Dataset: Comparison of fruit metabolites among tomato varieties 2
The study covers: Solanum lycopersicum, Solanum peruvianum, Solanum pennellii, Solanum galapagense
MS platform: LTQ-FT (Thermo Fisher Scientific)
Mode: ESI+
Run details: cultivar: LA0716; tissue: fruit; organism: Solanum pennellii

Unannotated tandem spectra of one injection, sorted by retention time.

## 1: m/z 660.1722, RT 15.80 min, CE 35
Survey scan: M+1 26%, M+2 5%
Tall (>20%): 264.122, 585.174, 531.021, 393.086, 468.113. Medium (5-20%): 339.035, 236.033, 207.002, 642.155, 428.172.

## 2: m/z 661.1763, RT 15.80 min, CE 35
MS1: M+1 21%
Tall (>20%): 264.056, 586.259, 265.074, 532.142, 394.132, 469.211, 531.032. Medium (5-20%): 393.012, 643.161, 236.026.

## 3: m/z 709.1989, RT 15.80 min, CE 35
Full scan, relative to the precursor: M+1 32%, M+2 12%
Tall (>20%): 690.440, 691.440, 516.870. Medium (5-20%): 665.391, 593.265, 510.122, 676.055, 673.714, 636.832, 553.860.

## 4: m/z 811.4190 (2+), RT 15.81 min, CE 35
Tall (>20%): 736.774, 680.505, 737.501, 788.448, 1165.526. Medium (5-20%): 793.678, 722.864, 666.469, 679.802, 1066.488.

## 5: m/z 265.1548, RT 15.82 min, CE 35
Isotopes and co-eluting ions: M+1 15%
Tall (>20%): 248.221, 177.112. Medium (5-20%): 206.159, 114.148, 152.099.

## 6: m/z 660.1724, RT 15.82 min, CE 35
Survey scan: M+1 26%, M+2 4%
Tall (>20%): 264.023, 585.226, 531.104, 393.031, 468.034. Medium (5-20%): 338.999, 236.033, 207.059, 513.098, 642.069.

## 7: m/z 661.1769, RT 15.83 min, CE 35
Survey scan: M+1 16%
Tall (>20%): 264.064, 586.209, 265.176, 532.077, 394.039, 531.231, 469.100. Medium (5-20%): 643.105, 393.026, 468.214.

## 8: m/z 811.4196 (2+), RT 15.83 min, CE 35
Tall (>20%): 737.005, 680.679. Medium (5-20%): 788.481, 1165.515, 679.992, 736.356, 793.699, 666.214, 722.805, 1066.560.

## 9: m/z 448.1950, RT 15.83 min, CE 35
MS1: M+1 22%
Tall (>20%): 259.125, 301.194, 284.114, 406.181, 430.179, 319.168. Medium (5-20%): 431.160, 277.173, 388.107, 302.190.

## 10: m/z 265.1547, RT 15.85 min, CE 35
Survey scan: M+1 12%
Tall (>20%): 248.187, 177.088, 206.186. Medium (5-20%): 114.102, 115.102, 152.140.

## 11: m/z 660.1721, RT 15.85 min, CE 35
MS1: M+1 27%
Tall (>20%): 264.035, 585.143, 531.113, 393.030, 468.037. Medium (5-20%): 339.044, 236.063, 513.124, 642.091, 207.108.

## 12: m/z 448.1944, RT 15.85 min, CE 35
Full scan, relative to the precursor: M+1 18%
Tall (>20%): 259.147, 301.119, 284.217, 430.183, 406.152, 319.220. Medium (5-20%): 431.143, 302.031, 277.133, 388.232.

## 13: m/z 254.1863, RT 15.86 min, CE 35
Tall (>20%): 236.181, 112.149. Medium (5-20%): 95.170. Short (<5%): 218.243.

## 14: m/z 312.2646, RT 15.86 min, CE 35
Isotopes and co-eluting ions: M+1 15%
Tall (>20%): 295.310, 238.293. Medium (5-20%): 224.192, 255.265.

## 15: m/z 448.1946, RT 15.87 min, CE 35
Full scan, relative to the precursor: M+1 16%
Tall (>20%): 259.161, 301.156, 284.222, 430.172, 406.262, 319.204. Medium (5-20%): 431.234, 277.210, 388.206, 302.182.

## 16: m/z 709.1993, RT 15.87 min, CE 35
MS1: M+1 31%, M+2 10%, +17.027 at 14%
Tall (>20%): 691.269, 690.507, 634.369, 517.086. Medium (5-20%): 662.731, 447.164, 627.517, 399.344, 498.812, 579.540.

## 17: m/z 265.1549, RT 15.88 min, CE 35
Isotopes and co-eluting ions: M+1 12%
Tall (>20%): 248.121, 177.112, 206.218. Medium (5-20%): 152.098.

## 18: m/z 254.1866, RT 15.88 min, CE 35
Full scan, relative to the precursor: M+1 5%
Tall (>20%): 236.269, 112.093. Short (<5%): 218.168.

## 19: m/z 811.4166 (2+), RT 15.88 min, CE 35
Tall (>20%): 736.729, 680.272, 737.437, 788.557, 1165.544. Medium (5-20%): 723.074, 680.949, 666.161, 1164.494, 728.031.

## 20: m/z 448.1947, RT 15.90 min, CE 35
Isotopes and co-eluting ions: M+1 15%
Tall (>20%): 259.168, 301.154, 406.208, 284.115, 430.169, 319.185. Medium (5-20%): 431.161, 277.128, 388.212, 302.009.

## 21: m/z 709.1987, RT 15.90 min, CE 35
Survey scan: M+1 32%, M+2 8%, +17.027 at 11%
Tall (>20%): 691.187, 690.309. Medium (5-20%): 517.057, 355.059, 634.352, 447.195, 637.246, 620.227, 662.574, 499.121.

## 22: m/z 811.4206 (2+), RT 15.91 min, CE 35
Tall (>20%): 736.948, 680.539, 788.520. Medium (5-20%): 1165.507, 722.950, 679.896, 666.241, 793.616, 1164.469, 1066.496.

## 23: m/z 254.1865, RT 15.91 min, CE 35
Tall (>20%): 236.196, 112.137. Medium (5-20%): 95.134.

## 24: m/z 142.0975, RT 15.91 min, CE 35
Tall (>20%): 98.060, 124.100, 114.129. Medium (5-20%): 125.029, 129.873, 96.131, 84.051, 97.089, 129.111, 115.097.

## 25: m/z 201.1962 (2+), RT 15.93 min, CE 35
Tall (>20%): 192.233. Short (<5%): 183.698.

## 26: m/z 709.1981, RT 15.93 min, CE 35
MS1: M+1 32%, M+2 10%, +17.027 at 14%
Tall (>20%): 691.314, 690.390. Medium (5-20%): 354.939, 662.607, 499.052, 637.364, 692.464, 663.669, 447.028, 337.044.

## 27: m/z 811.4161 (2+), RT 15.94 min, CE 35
Tall (>20%): 736.819, 680.544, 737.544. Medium (5-20%): 1165.610, 722.994, 679.874, 788.226, 666.306, 793.498, 788.877.

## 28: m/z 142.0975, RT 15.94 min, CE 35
Tall (>20%): 98.017. Medium (5-20%): 125.120, 100.104.

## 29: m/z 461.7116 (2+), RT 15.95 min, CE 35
Tall (>20%): 359.300, 720.257, 564.184, 573.277, 452.768, 203.133, 546.098. Medium (5-20%): 360.659, 262.188, 226.141.

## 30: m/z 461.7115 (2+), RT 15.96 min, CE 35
Tall (>20%): 359.173, 564.116, 720.277, 573.243, 203.128, 360.686, 452.727. Medium (5-20%): 546.201, 262.132, 447.055.
